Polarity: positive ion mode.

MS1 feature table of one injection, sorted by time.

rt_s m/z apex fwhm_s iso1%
623 716.271 1.1e1 4 -
623 696.340 4.8e1 3 -
623 128.954 3.1e1 11 -
623 269.165 1.7e1 3 -
624 158.004 2.6e1 7 -
624 1033.437 1.9e1 7 -
624 111.522 1.9e1 9 -
626 110.022 2.8e1 22 -
626 102.022 1.6e1 6 -
627 452.213 3.5e1 7 -
627 492.235 5.4e1 9 -
628 130.012 2.3e1 6 -
628 617.194 1.8e1 5 -
628 154.988 1.3e1 7 -
628 540.269 3.5e1 7 -
628 287.607 1.1e1 3 -
629 139.991 3.2e1 11 -
629 115.971 1.7e1 3 -
629 130.965 2.5e1 3 -
629 100.511 2.1e1 11 -
630 113.967 5.1e1 19 -
630 141.961 3.7e1 13 -
631 158.001 2.8e1 14 -
631 112.519 1.2e1 13 -
631 130.014 1.2e1 5 -
632 287.614 1.3e1 3 -
633 677.307 6.2e1 4 -
633 1375.592 6.1e1 4 48
633 262.215 4.1e1 8 -
633 366.127 3.8e1 8 -
633 1370.612 1.7e1 7 -
634 368.124 4.9e1 4 -
634 673.245 4.3e1 4 -
634 633.223 3.5e1 3 -
634 571.195 3.1e1 4 -
634 660.323 2.9e1 5 -
634 1407.513 2.5e1 3 -
634 722.366 2.4e1 7 -
634 735.227 2.0e1 8 -
634 275.194 1.9e1 6 -
634 779.233 1.7e1 4 -
634 659.305 7.0e1 5 -
634 708.339 5.2e1 4 -
634 571.206 3.2e1 5 -
634 715.269 2.8e1 7 -
634 593.197 2.5e1 6 -
634 703.782 2.0e1 4 -
634 1044.454 1.6e1 4 -
635 704.776 4.9e1 4 -
635 733.237 4.5e1 7 -
635 618.225 1.5e1 3 -
635 186.954 3.0e1 4 -
635 498.270 2.6e1 7 -
636 569.188 2.5e1 3 -
636 595.244 7.6e1 8 -
636 269.164 1.6e1 6 -
636 469.273 1.4e1 4 -
637 368.121 3.8e1 6 -
637 708.359 2.8e1 6 -
637 366.122 2.6e1 4 -
637 309.190 2.6e1 7 -
638 140.996 1.2e1 5 -
638 577.238 4.2e1 6 -
638 677.325 3.5e1 3 -
638 130.013 1.6e1 5 -
638 772.220 1.3e1 3 -
639 367.634 3.3e1 3 -
639 578.232 2.1e1 7 -
639 1152.546 1.8e1 4 -
640 130.966 2.5e1 6 -
640 111.525 2.2e1 8 -
640 648.139 1.4e1 6 -
640 458.247 1.2e1 4 -
640 617.206 2.5e1 5 40
641 130.971 3.0e1 10 -
642 139.988 2.7e1 11 -
642 256.291 1.6e1 6 -
643 452.218 2.3e1 4 -
644 113.968 3.7e1 13 -
644 100.513 2.8e1 16 -
644 304.277 1.2e1 3 -
645 141.962 4.2e1 8 -
645 112.962 1.3e1 6 -
645 139.991 2.7e1 8 -
645 184.985 2.3e1 7 -
645 115.971 1.6e1 4 -
646 1046.455 1.4e1 4 -
647 492.241 2.2e1 3 -
647 113.020 1.4e1 9 -
651 130.010 1.4e1 8 -
652 158.004 3.1e1 8 -
652 520.224 6.0e1 3 -
653 186.957 3.3e1 3 -
653 1046.462 1.7e1 3 -
653 101.073 1.2e1 8 -
654 1016.435 1.9e1 3 -
654 112.520 1.4e1 6 -
655 111.524 2.0e1 9 -
656 140.983 1.7e1 4 -
657 130.970 2.8e1 5 -
